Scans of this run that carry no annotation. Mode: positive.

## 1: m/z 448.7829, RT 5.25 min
strong (>30%): 446.283 446.782 447.245
medium (5-30%): 133.067 297.134 353.247 355.262 429.233 437.273 437.780

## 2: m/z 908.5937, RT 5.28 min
strong (>30%): 464.284 500.305
medium (5-30%): 339.271 465.288 466.285 482.295 501.308 502.307
weak (<5%): 126.024 340.276

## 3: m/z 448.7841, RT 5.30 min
strong (>30%): 355.262 410.266 429.230 437.278 446.284 446.783 447.241
medium (5-30%): 429.270 430.233 437.781

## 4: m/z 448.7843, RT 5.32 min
strong (>30%): 355.263 429.231 437.277 446.282 446.784 447.250
medium (5-30%): 159.117 410.257 411.223 428.266

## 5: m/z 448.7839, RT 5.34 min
strong (>30%): 355.267 429.231 437.285 437.781 446.283 446.781 447.245
medium (5-30%): 159.119 410.262 411.222

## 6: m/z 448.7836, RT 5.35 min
strong (>30%): 133.066 355.264 419.267 428.272 429.231 437.277 437.779 446.274 446.779 447.244

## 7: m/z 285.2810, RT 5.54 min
strong (>30%): 214.115 223.120 232.124 241.130 257.246 285.280
medium (5-30%): 227.134 250.134 259.135 273.156

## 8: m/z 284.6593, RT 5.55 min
strong (>30%): 214.114 223.122 224.125 232.126 237.227 241.128 253.143 257.249 262.145 275.261

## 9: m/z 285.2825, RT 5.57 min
strong (>30%): 223.120 232.128 241.129 257.251
medium (5-30%): 85.063 205.105 214.114 262.157 272.160 273.155

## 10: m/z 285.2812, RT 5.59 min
strong (>30%): 149.136 214.111 219.116 223.118 224.125 232.125 241.131 253.141 257.253 273.146

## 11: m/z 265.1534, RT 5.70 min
strong (>30%): 170.080 224.128 233.134 242.133 263.152
medium (5-30%): 177.084 206.118 215.123 251.146 254.147

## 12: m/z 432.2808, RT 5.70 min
strong (>30%): 432.283
medium (5-30%): 131.086 187.154 276.146 279.119 355.268 413.311 415.179 415.321 430.315

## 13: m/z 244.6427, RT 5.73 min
strong (>30%): 224.128 233.134 242.139
medium (5-30%): 86.095 135.007 170.160 177.089 202.116 233.261 239.183

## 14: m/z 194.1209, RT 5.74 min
strong (>30%): 194.120
medium (5-30%): 107.085 107.958 135.044 167.075 171.962 172.973

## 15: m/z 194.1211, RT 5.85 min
strong (>30%): 194.120
medium (5-30%): 109.100 120.082 135.044 149.137

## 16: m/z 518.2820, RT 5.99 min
strong (>30%): 395.225 413.237 431.255 432.253 449.258 467.268 495.264 496.264
medium (5-30%): 450.266 515.260

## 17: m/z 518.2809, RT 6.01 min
strong (>30%): 413.235 431.253 449.266 450.264 495.259
medium (5-30%): 395.233 432.256 467.263 496.266 516.359

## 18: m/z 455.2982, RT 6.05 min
strong (>30%): 453.192 455.302
medium (5-30%): 135.121 171.078 251.199 277.221 339.256 354.177 403.249 453.282

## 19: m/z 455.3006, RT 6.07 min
strong (>30%): 453.190 455.300
medium (5-30%): 161.134 173.131 251.200 299.170 353.831 437.261 452.308 453.271

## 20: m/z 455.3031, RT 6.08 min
strong (>30%): 453.190 455.301
medium (5-30%): 223.112 223.170 299.697 355.264 356.866 403.240 453.250 453.283

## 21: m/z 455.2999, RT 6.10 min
strong (>30%): 453.189 455.301
medium (5-30%): 171.121 205.132 227.152 285.248 365.270 408.230 435.324 453.248

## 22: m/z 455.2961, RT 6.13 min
strong (>30%): 453.188 455.300
medium (5-30%): 421.263
weak (<5%): 251.206 279.236 353.835 417.298 439.272 453.283 453.330

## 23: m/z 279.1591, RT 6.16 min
strong (>30%): 279.159
medium (5-30%): 81.071 123.113 130.076 135.060 174.088 221.232 225.138 236.139 245.154

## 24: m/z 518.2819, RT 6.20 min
strong (>30%): 413.240 431.247 449.262 467.271 495.268 496.269
medium (5-30%): 355.265 395.232 414.246 450.267

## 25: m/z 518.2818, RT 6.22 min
strong (>30%): 431.247 449.258 467.269 495.263
medium (5-30%): 413.239 414.242 432.250 450.266 451.263 496.276

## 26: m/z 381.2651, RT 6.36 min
strong (>30%): 381.268
medium (5-30%): 84.081 135.120 163.111 195.138 266.164 279.232 330.731 379.254 379.283

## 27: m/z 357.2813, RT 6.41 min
strong (>30%): 109.100 355.263 357.283
medium (5-30%): 84.081 93.066 137.144 199.151 213.165 316.983 337.216

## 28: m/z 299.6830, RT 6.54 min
strong (>30%): 135.081 159.118 224.127 229.140 238.151 247.153 256.150 265.161
medium (5-30%): 215.118 257.253

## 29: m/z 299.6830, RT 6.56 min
strong (>30%): 247.147 256.151 265.159
medium (5-30%): 83.086 135.081 220.131 229.142 238.146 274.161 277.169

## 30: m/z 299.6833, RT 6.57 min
strong (>30%): 238.146 256.154 265.157 283.269
medium (5-30%): 81.069 247.148 257.248 277.164 280.267 286.176

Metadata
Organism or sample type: Mus musculus
Mass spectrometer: maXis
Preparation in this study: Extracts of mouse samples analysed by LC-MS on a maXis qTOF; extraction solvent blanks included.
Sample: model: MUP-uPA; genotype: Cd8a knockout
Data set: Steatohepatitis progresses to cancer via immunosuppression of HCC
